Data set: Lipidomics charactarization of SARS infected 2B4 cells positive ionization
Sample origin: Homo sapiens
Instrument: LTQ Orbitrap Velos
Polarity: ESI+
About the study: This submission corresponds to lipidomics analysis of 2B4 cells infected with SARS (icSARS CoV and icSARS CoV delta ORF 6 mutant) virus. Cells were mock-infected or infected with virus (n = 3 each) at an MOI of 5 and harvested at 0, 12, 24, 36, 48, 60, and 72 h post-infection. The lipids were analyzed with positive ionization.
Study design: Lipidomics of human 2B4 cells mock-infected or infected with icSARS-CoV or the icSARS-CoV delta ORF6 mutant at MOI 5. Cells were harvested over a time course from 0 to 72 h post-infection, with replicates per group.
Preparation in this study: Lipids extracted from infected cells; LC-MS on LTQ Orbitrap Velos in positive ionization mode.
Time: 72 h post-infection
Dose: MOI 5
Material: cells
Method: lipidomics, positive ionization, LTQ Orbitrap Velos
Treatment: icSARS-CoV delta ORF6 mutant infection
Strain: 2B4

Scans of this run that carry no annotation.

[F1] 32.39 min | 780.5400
strong (>30%): 183.9642
medium (5-30%): 184.9617 185.9602 529.3317 547.3445 548.3500 593.4411 639.5018 762.5031
weak (<5%): 530.2877

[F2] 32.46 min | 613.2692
strong (>30%): 239.1801 596.1887
medium (5-30%): 339.9839
weak (<5%): 327.2760 557.3784

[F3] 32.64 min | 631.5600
strong (>30%): 341.2842
medium (5-30%): 265.2078 291.2064 293.2620 342.2720 343.2854 347.2610 557.5775 575.3359 613.4482

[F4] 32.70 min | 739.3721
strong (>30%): 184.0726
medium (5-30%): 98.9838 155.0097 185.0763 211.0355
weak (<5%): 95.0852 109.1004 121.1005 124.9993 135.1162

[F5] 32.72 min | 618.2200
strong (>30%): 341.2482 342.2724 562.3380 599.6080 600.5296 601.2958
medium (5-30%): 280.2126 558.4788 561.4019 582.4441

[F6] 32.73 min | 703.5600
strong (>30%): 184.0329
medium (5-30%): 185.0120 186.1241 685.6273

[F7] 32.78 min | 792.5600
strong (>30%): 607.5455
medium (5-30%): 183.9952 605.5741 606.5931 774.5844
weak (<5%): 608.2062 651.5273

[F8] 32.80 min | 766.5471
strong (>30%): 184.0156 625.5292
medium (5-30%): 403.2701 748.4946 749.4943
weak (<5%): 583.4825

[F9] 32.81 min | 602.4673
strong (>30%): 570.4948 584.3938
medium (5-30%): 265.1801 313.2350 314.2678 345.2237 346.2744 546.3411 585.4648 593.5620

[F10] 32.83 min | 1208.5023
strong (>30%): 731.5404 783.4404 837.3646 893.4180 949.4260 1025.4673 1098.0720 1131.7902 1191.1099 1192.0973

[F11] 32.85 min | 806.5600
strong (>30%): 183.9731
medium (5-30%): 184.9640 606.5475 607.5687 621.5657 788.4775
weak (<5%): 185.9913

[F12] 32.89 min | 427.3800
strong (>30%): 185.0510 269.1475 315.1980
medium (5-30%): 203.0671 287.1585 297.1441 341.1928
weak (<5%): 128.9750

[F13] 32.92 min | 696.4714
strong (>30%): 516.5087 534.4968
medium (5-30%): 262.2295 504.4762 518.4966 640.4081 679.4905
weak (<5%): 678.6495

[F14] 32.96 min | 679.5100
strong (>30%): 184.0355 623.4086
medium (5-30%): 185.0320 567.3432
weak (<5%): 661.4699

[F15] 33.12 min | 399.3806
strong (>30%): 299.1092 307.2783 343.1514 381.3094
medium (5-30%): 97.0864 111.0517 125.0690 139.0594 181.1297 325.2713

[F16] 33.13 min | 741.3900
strong (>30%): 724.3625
medium (5-30%): 600.5162 678.3093 723.6595
weak (<5%): 184.0079 682.4876 722.8805

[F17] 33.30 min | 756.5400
strong (>30%): 184.0084
medium (5-30%): 185.0228 186.0063
weak (<5%): 255.1871 615.5604 697.4286 738.5623

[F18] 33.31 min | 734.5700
strong (>30%): 184.0224 716.5635
medium (5-30%): 185.0210 496.3476 549.5219
weak (<5%): 186.0381

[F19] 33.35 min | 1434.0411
strong (>30%): 704.5314 730.5520
medium (5-30%): 718.5633 744.6237 887.6395 913.7089 1375.0931

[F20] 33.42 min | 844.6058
strong (>30%): 264.2258 502.4904 520.5115 659.6036
medium (5-30%): 504.5175 521.5164 682.5861
weak (<5%): 490.4973 503.4948 660.2734

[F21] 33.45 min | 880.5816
strong (>30%): 183.9930
medium (5-30%): 556.6055 568.3827 862.6519
weak (<5%): 552.4000 681.6885 695.6328

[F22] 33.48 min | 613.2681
strong (>30%): 239.1874 596.1694
medium (5-30%): 340.0079

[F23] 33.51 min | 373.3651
strong (>30%): 93.0407 355.3276
medium (5-30%): 281.2623 317.2916 357.0681
weak (<5%): 197.1906

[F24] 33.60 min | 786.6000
strong (>30%): 184.0374 768.6259
medium (5-30%): 601.5406 645.5572
weak (<5%): 727.5359 769.6219

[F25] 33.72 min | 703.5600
strong (>30%): 183.9975
medium (5-30%): 185.0539 186.0723 685.5039

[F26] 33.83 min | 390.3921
strong (>30%): 166.0725 373.3436
medium (5-30%): 148.0766 240.3011 334.2818 335.2801 345.3910 347.3378 372.3719
weak (<5%): 292.3307

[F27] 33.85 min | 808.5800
strong (>30%): 184.0129 790.5729
medium (5-30%): 482.3607 537.3320 621.4354 623.5825 649.4341 650.4556 667.5295 678.4728

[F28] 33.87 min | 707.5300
strong (>30%): 183.9850 185.0002
medium (5-30%): 186.0022 651.4037 689.4973
weak (<5%): 187.0155

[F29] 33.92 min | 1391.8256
strong (>30%): 662.6497 702.5256 704.6077 705.5925 706.5530 730.5567 789.6902 1307.0320 1374.1816 1382.9590

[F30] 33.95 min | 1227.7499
strong (>30%): 520.6123 844.7115 900.6705 1006.7338 1024.7538 1209.8063
medium (5-30%): 752.6879 1064.7960 1065.6763 1164.9080

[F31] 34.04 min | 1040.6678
strong (>30%): 1022.7008
medium (5-30%): 536.5556 860.5902 878.6324
weak (<5%): 518.5170 554.5769

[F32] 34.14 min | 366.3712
strong (>30%): 204.0640 331.3167 349.2768
medium (5-30%): 138.0127 168.0215 186.0468 233.1271
weak (<5%): 254.2121 268.2064 296.2781

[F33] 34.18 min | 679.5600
strong (>30%): 184.0162 623.3785 661.4577
medium (5-30%): 184.9938 185.9920 567.3121 605.3740 607.3970
weak (<5%): 595.3734

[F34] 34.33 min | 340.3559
strong (>30%): 340.3570
medium (5-30%): 265.2453 322.2922
weak (<5%): 97.1050 121.1294 135.0808 247.2117 266.2252 284.1666 323.3015

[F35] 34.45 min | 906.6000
strong (>30%): 646.5499 888.6608 889.6545
medium (5-30%): 283.0106 286.9585 607.5494 765.8101 832.6942 870.5881 874.5851

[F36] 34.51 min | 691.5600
strong (>30%): 184.0726
medium (5-30%): 185.0762 186.0770
weak (<5%): 124.9994

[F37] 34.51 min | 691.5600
strong (>30%): 184.0411 185.0457
medium (5-30%): 186.0619 673.5765
weak (<5%): 550.6080

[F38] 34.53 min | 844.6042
strong (>30%): 659.6245
medium (5-30%): 264.2327 502.5119 520.5250
weak (<5%): 660.3402

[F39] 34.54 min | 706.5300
strong (>30%): 183.9912
medium (5-30%): 184.9819 185.9886
weak (<5%): 688.4852

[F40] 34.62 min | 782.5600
strong (>30%): 184.0281
medium (5-30%): 185.0190 186.0070 641.5148 723.5156 764.5411

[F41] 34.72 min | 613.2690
strong (>30%): 239.1841 596.1356
medium (5-30%): 327.2646 340.0093 557.3487 596.8026

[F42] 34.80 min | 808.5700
strong (>30%): 184.0047
medium (5-30%): 185.0085 186.0144 480.4381 649.4870 650.4608 667.5878 678.5251 749.5437 790.5742

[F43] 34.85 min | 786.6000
strong (>30%): 183.9935 601.5444 768.6061
medium (5-30%): 184.9298 522.3208 645.5211 727.4166
weak (<5%): 482.4180 632.6656 769.6076

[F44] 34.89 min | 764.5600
strong (>30%): 184.0094 579.5240 623.4927
medium (5-30%): 184.9389 605.5866 622.5391 746.5112
weak (<5%): 577.5521 578.5822 627.5368

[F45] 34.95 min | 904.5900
strong (>30%): 605.6194 845.6545 886.6682 887.7829 904.5952
medium (5-30%): 603.5157 604.6344 631.4958 819.5652 845.0186

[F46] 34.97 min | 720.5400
strong (>30%): 183.9836
medium (5-30%): 184.9775 185.9812 362.1871 702.5245
weak (<5%): 359.1967

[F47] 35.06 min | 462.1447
strong (>30%): 341.0170 359.0271
medium (5-30%): 149.0445 175.7978 262.2885 284.1157 390.9802 406.1561 415.7064 454.2571

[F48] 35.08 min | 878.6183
strong (>30%): 860.6284
medium (5-30%): 536.4875 554.5390 577.5128 578.5254 579.5296 605.6113 819.5107 861.6269
weak (<5%): 695.6050

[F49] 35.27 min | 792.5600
strong (>30%): 184.0125 607.5897
medium (5-30%): 605.5700 606.5895 651.5174 774.5888

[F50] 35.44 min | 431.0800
strong (>30%): 149.0442 343.0143 361.0243
medium (5-30%): 91.0570 98.9838 151.0410 167.0548 326.9819 359.0269 360.0269

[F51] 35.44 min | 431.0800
strong (>30%): 343.0171
medium (5-30%): 340.9836 341.9960 360.9791

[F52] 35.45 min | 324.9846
strong (>30%): 269.1960 283.1982 307.2275 324.9807
medium (5-30%): 213.0764 251.2505 255.2078 279.2518 293.3260 308.3228

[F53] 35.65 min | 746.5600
strong (>30%): 184.0153
medium (5-30%): 185.0241 186.0240 388.2191 605.5375 728.5102
weak (<5%): 386.1653

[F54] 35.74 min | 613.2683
strong (>30%): 239.1617 557.3793 596.1465
medium (5-30%): 327.2524 339.9554 594.8124
weak (<5%): 501.3127 556.4879

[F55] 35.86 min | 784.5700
strong (>30%): 183.9922
medium (5-30%): 184.9707 185.9915 643.5382 766.5847
weak (<5%): 599.5027

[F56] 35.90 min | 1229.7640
strong (>30%): 522.5455 540.5058 864.6622 1026.7726 1067.8062
medium (5-30%): 366.2391 702.7012 931.3612 1212.0079 1212.9138

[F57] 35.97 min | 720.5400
strong (>30%): 184.0208 336.1969
medium (5-30%): 184.9883 186.0030 385.2441 702.5223
weak (<5%): 362.2365 364.2462

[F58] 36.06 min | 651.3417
strong (>30%): 295.2461 321.9552 595.3441 634.2417
medium (5-30%): 277.3194
weak (<5%): 183.9920 341.2614 539.3825 632.6779

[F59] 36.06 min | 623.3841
strong (>30%): 455.1963 511.2590
medium (5-30%): 567.3215
weak (<5%): 399.1342

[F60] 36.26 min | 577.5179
strong (>30%): 239.1574 265.2057 521.3259
medium (5-30%): 237.1671 247.1861 298.2684 299.2847 321.2362 503.4762 559.4075
